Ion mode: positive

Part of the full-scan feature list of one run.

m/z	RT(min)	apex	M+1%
169.981	8.35	2.0e1	-
159.967	8.36	1.4e1	-
143.959	8.40	1.9e1	-
141.963	8.41	4.4e1	-
111.985	8.41	2.8e1	-
111.519	8.41	1.4e1	-
184.983	8.42	1.7e1	-
141.959	8.45	3.2e1	-
159.964	8.45	1.5e1	-
112.518	8.47	9.6e0	-
140.995	8.48	1.0e1	-
139.989	8.52	2.3e1	-
115.968	8.52	1.8e1	-
111.521	8.53	1.5e1	-
117.960	8.57	1.0e1	-
139.991	8.57	2.0e1	-
112.963	8.57	1.7e1	-
143.961	8.57	1.4e1	-
141.962	8.60	4.2e1	-
111.519	8.63	1.1e1	-
165.989	8.63	1.0e1	-
115.964	8.64	1.9e1	-
145.935	8.65	1.9e1	-
154.990	8.67	2.1e1	-
265.106	8.68	2.2e1	-
184.990	8.69	1.8e1	-
241.885	8.69	1.6e1	-
156.969	8.70	1.1e1	-
112.959	8.72	1.6e1	-
171.996	8.77	1.6e1	-
156.965	8.78	1.5e1	-
113.020	8.78	1.2e1	-
139.026	8.78	9.2e0	-
141.960	8.79	3.8e1	-
139.990	8.79	2.2e1	-
112.518	8.79	1.0e1	-
186.960	8.82	5.2e1	-
111.521	8.82	1.7e1	-
114.969	8.82	1.3e1	-
143.959	8.82	1.2e1	-
236.943	8.82	1.0e1	-
159.969	8.85	1.4e1	-
113.015	8.90	1.2e1	-
171.992	8.91	1.4e1	-
111.518	8.92	1.5e1	-
182.977	8.92	1.3e1	-
140.997	8.92	1.0e1	-
110.018	8.93	3.0e1	-
143.957	8.94	1.8e1	-
169.979	8.96	2.3e1	-
159.966	8.97	1.2e1	-
115.965	8.98	2.4e1	-
145.930	8.98	1.1e1	-
156.968	8.98	1.1e1	-
184.984	9.00	1.7e1	-
143.961	9.01	1.8e1	-
186.960	9.03	4.5e1	-
241.884	9.05	1.6e1	-
258.900	9.05	1.1e1	-
171.996	9.06	1.7e1	-
112.960	9.07	1.5e1	-
419.236	9.08	3.3e1	-
143.965	9.08	1.8e1	-
112.518	9.08	1.4e1	-
139.986	9.09	1.6e1	-
440.091	9.09	9.1e0	-
486.101	9.10	3.8e1	-
411.175	9.10	2.5e1	-
147.067	9.10	1.6e1	-
489.099	9.10	1.5e1	-
184.987	9.10	1.4e1	-
425.137	9.11	3.9e1	21
405.213	9.11	3.0e1	-
155.978	9.11	1.4e1	-
101.072	9.11	1.3e1	-
113.014	9.11	9.6e0	-
487.103	9.12	3.0e1	-
369.174	9.12	2.5e1	-
488.267	9.12	2.4e1	-
265.106	9.12	1.2e1	-
475.250	9.12	2.8e1	-
467.222	9.12	1.8e1	-
111.986	9.13	1.8e1	-
391.279	9.14	1.0e1	-
184.983	9.16	1.8e1	-
391.290	9.16	9.4e0	-
114.971	9.17	1.2e1	-
100.508	9.17	2.0e1	-
288.290	9.17	1.2e1	-
258.245	9.19	5.0e1	-
115.968	9.20	2.3e1	-
139.987	9.22	2.2e1	-
110.019	9.23	3.1e1	-
154.990	9.23	1.8e1	-
153.983	9.23	1.3e1	-
130.967	9.25	4.8e1	-
241.886	9.25	1.5e1	-
100.012	9.28	1.0e1	-
130.968	9.28	5.0e1	-
186.960	9.28	5.0e1	-
100.508	9.30	1.9e1	-
165.986	9.34	9.5e0	-
241.890	9.36	1.6e1	-
141.962	9.39	4.4e1	-
186.963	9.39	4.1e1	-
143.961	9.40	2.1e1	-
139.987	9.40	1.8e1	-
236.939	9.40	1.3e1	-
139.025	9.42	1.0e1	-
169.980	9.43	1.7e1	-
184.986	9.45	1.5e1	-
241.886	9.48	1.9e1	-
115.966	9.49	2.3e1	-
154.993	9.49	2.1e1	-
100.511	9.49	1.8e1	-
111.985	9.51	2.4e1	-
117.960	9.53	1.0e1	-
182.976	9.54	1.7e1	-
159.968	9.54	1.4e1	-
330.262	9.56	1.3e1	-
111.521	9.57	1.7e1	-
143.959	9.58	1.6e1	-
145.931	9.59	1.3e1	-
258.895	9.60	1.3e1	-
139.991	9.61	2.8e1	-
171.994	9.61	9.3e0	-
182.982	9.63	1.5e1	-
111.985	9.65	2.1e1	-
169.977	9.65	1.6e1	-
112.958	9.65	1.1e1	-
141.960	9.66	3.7e1	-
184.993	9.69	1.5e1	-
182.988	9.72	1.5e1	-
154.995	9.73	1.9e1	-
184.983	9.75	2.5e1	-
113.016	9.78	1.0e1	-
111.980	9.78	1.6e1	-
169.984	9.78	1.5e1	-
111.519	9.83	2.0e1	-
154.991	9.83	2.0e1	-
110.518	9.83	9.1e0	-
113.015	9.86	1.4e1	-
183.082	9.87	3.8e1	-
117.959	9.87	1.1e1	-
241.890	9.87	1.1e1	-
114.972	9.89	1.4e1	-
156.986	9.89	9.4e0	-
141.963	9.89	4.7e1	-
139.992	9.89	3.1e1	-
100.508	9.89	2.1e1	-
169.979	9.89	1.6e1	-
165.988	9.89	1.4e1	-
111.985	9.91	2.2e1	-
143.963	9.92	2.0e1	-
159.966	9.92	1.2e1	-
112.518	9.94	1.0e1	-
171.989	9.94	1.2e1	-
102.127	9.94	9.1e0	-
141.960	9.95	3.6e1	-
241.883	9.97	1.6e1	-
139.993	9.98	1.6e1	-
387.193	9.98	1.2e1	-
141.964	10.00	4.3e1	-
111.523	10.03	1.8e1	-
460.266	10.06	5.2e1	35
437.190	10.06	2.6e1	-
415.216	10.07	3.9e1	-
415.206	10.08	3.2e1	-
139.990	10.08	3.0e1	-
154.990	10.08	2.3e1	-
115.966	10.09	2.3e1	-
143.963	10.10	1.7e1	-
117.964	10.15	1.3e1	-
135.119	10.16	1.2e1	-
112.516	10.17	1.2e1	-
347.302	10.17	9.1e0	-
360.311	10.18	2.9e1	-
191.175	10.18	1.1e1	-
128.952	10.20	3.8e1	-
112.962	10.20	1.3e1	-
258.891	10.20	1.1e1	-
115.962	10.22	1.7e1	-
253.045	10.24	1.6e1	-
153.985	10.24	1.2e1	-
184.989	10.25	2.1e1	-
130.969	10.26	3.8e1	-
135.115	10.26	1.7e1	-
191.179	10.26	1.1e1	-
142.985	10.26	1.0e1	-
111.520	10.27	1.8e1	-
346.295	10.30	4.9e1	-
752.265	10.30	1.2e1	-
706.330	10.31	3.5e1	78
779.304	10.31	1.2e1	-
279.229	10.31	1.2e1	-
368.145	10.32	4.9e1	-
734.319	10.32	1.4e1	-
358.159	10.32	1.2e1	-
728.281	10.32	1.1e1	-
704.332	10.32	3.5e1	70
733.294	10.32	3.2e1	-
673.309	10.32	1.4e1	-
702.347	10.32	1.2e1	-
158.005	10.32	1.1e1	-
767.337	10.33	1.1e1	-
186.960	10.34	3.2e1	-
115.966	10.34	3.0e1	-
184.984	10.34	2.0e1	-
111.523	10.37	1.4e1	-
159.969	10.38	1.1e1	-
143.961	10.40	1.7e1	-
139.990	10.41	2.9e1	-
114.966	10.45	1.0e1	-
492.274	10.48	3.0e1	-
169.977	10.48	1.6e1	-
141.963	10.49	4.3e1	-
540.309	10.49	2.6e1	-
140.991	10.50	1.4e1	-
186.960	10.53	3.8e1	-
140.996	10.54	1.1e1	-
111.987	10.54	1.8e1	-
359.244	10.54	1.3e1	-
184.987	10.55	2.2e1	-
111.519	10.55	2.1e1	-
223.988	10.55	9.1e0	-
159.965	10.57	1.1e1	-
112.514	10.57	1.0e1	-
677.380	10.58	3.5e1	-
287.120	10.58	9.1e0	44
368.146	10.59	5.0e1	43
243.212	10.59	4.1e1	-
141.966	10.59	3.7e1	-
673.311	10.59	2.8e1	-
571.237	10.59	2.6e1	-
715.338	10.59	1.5e1	-
568.231	10.59	1.1e1	-
696.398	10.60	3.4e1	-
279.229	10.60	2.0e1	-
1044.514	10.60	1.9e1	-
1043.528	10.60	1.9e1	-
730.788	10.60	1.6e1	-
779.294	10.60	1.5e1	-
394.604	10.60	1.1e1	-
366.654	10.60	9.2e0	-
733.301	10.60	4.3e1	-
569.241	10.60	2.9e1	-
633.283	10.60	2.5e1	-
365.649	10.60	1.0e1	-
615.300	10.61	1.2e1	-
111.984	10.62	1.5e1	-
241.885	10.62	1.4e1	-
229.144	10.62	1.2e1	-
595.289	10.63	4.3e1	40
617.272	10.63	2.6e1	-
336.263	10.63	2.6e1	-
112.962	10.65	1.0e1	-
139.988	10.67	3.3e1	-
115.966	10.67	2.3e1	-
304.300	10.67	1.6e1	-
595.281	10.67	1.0e1	-
458.272	10.68	1.4e1	-
169.978	10.69	1.3e1	-
141.991	10.70	1.3e1	-
153.986	10.70	1.1e1	-
110.018	10.71	3.4e1	-
275.201	10.71	2.0e1	-
143.964	10.71	1.7e1	-
140.994	10.71	1.2e1	-
574.258	10.72	1.0e1	-
412.204	10.73	2.2e1	-
130.967	10.74	2.9e1	-
169.978	10.74	1.3e1	-
128.952	10.76	3.1e1	-
128.955	10.76	3.1e1	-
115.968	10.76	2.6e1	-
241.889	10.78	1.8e1	-
111.521	10.81	2.1e1	-
182.980	10.82	1.9e1	-
111.983	10.82	1.9e1	-
186.963	10.83	3.3e1	-
169.981	10.83	1.2e1	-
139.989	10.85	3.1e1	-
130.969	10.86	2.7e1	-
171.999	10.86	1.0e1	-
186.957	10.87	3.1e1	-
184.988	10.87	2.4e1	-
141.966	10.87	5.0e1	-
117.963	10.89	1.2e1	-
100.011	10.90	1.0e1	-
154.991	10.91	1.5e1	-
140.998	10.93	1.4e1	-
141.960	10.93	4.8e1	-
159.965	10.93	1.2e1	-
184.984	10.95	2.5e1	-
143.962	10.96	2.3e1	-
169.979	10.97	1.3e1	-
353.140	10.97	1.3e1	-
112.959	10.97	1.2e1	-
139.986	10.98	3.2e1	-
184.990	10.98	2.4e1	-
169.986	10.98	1.2e1	-
128.953	11.00	3.3e1	-
141.963	11.04	5.2e1	-
130.970	11.04	2.4e1	-
143.959	11.04	2.1e1	-
430.893	11.04	1.2e1	-
432.882	11.04	1.0e1	-
112.521	11.06	9.8e0	-
159.966	11.08	9.6e0	-
182.976	11.09	1.7e1	-
140.993	11.09	1.5e1	-
165.986	11.09	1.1e1	-
337.274	11.11	1.4e1	-
111.986	11.11	1.3e1	-
115.966	11.12	2.2e1	-
112.956	11.12	1.3e1	-
335.255	11.14	2.1e1	-
563.177	11.14	1.8e1	-
154.995	11.15	2.0e1	-
140.998	11.15	1.7e1	-
229.047	11.15	1.0e1	-
559.177	11.15	3.8e1	32
467.123	11.15	2.2e1	-
307.194	11.15	2.0e1	-
302.984	11.16	1.9e1	-
112.961	11.16	1.1e1	-
461.193	11.16	1.1e1	-
186.959	11.19	3.3e1	-
291.196	11.19	2.7e1	-
130.966	11.19	2.3e1	-
165.991	11.19	1.2e1	-
143.961	11.21	2.5e1	-
158.006	11.21	1.1e1	-
184.988	11.22	3.1e1	-
154.987	11.23	1.9e1	-
145.955	11.24	1.2e1	-
128.952	11.26	2.7e1	-
111.986	11.26	1.9e1	-
112.958	11.26	9.7e0	-
619.260	11.26	3.2e1	-
543.333	11.26	2.6e1	-
548.297	11.26	1.7e1	-
547.290	11.26	1.6e1	-
412.210	11.27	3.8e1	-
184.076	11.27	1.5e1	-
574.264	11.27	9.1e0	-
101.065	11.28	1.0e1	-
141.961	11.29	3.8e1	-
561.275	11.30	4.2e1	54
637.197	11.31	4.7e1	33
596.315	11.31	3.7e1	-
130.969	11.32	2.9e1	-
623.250	11.32	1.7e1	-
111.984	11.35	1.8e1	-
551.285	11.35	1.4e1	-
498.322	11.36	2.5e1	-
335.258	11.37	4.4e1	-
568.239	11.37	2.8e1	-
184.984	11.37	2.5e1	-
154.991	11.37	1.7e1	-
571.240	11.37	1.0e1	-
355.282	11.38	2.3e1	-
337.273	11.39	2.9e1	-
112.518	11.39	2.2e1	-
101.072	11.39	1.1e1	-
702.382	11.39	1.0e1	-
115.966	11.41	2.2e1	-
142.993	11.44	1.1e1	-
158.003	11.45	1.0e1	-
130.967	11.46	2.0e1	-
100.013	11.46	1.0e1	-
275.199	11.47	3.0e1	-
184.984	11.47	2.5e1	-
506.269	11.47	2.2e1	-
561.177	11.47	5.1e1	-
471.143	11.47	3.0e1	-
500.276	11.47	3.0e1	-
241.194	11.47	2.9e1	-
1065.435	11.47	2.3e1	-
558.170	11.48	5.3e1	-
460.286	11.48	4.9e1	-
559.178	11.48	4.2e1	-
467.124	11.48	3.3e1	-
560.181	11.48	3.3e1	-
229.049	11.48	3.1e1	-
534.216	11.48	2.4e1	-
561.187	11.49	4.5e1	-
984.557	11.49	4.1e1	-
563.181	11.49	2.9e1	-
140.999	11.49	1.7e1	-
281.088	11.49	1.5e1	-
532.210	11.49	1.5e1	-
1012.524	11.49	1.3e1	-
991.513	11.49	1.2e1	-
490.261	11.50	1.5e1	-
443.183	11.50	1.4e1	-
182.963	11.50	1.1e1	-
413.202	11.51	2.0e1	-
302.977	11.51	1.6e1	-
300.979	11.52	1.1e1	-
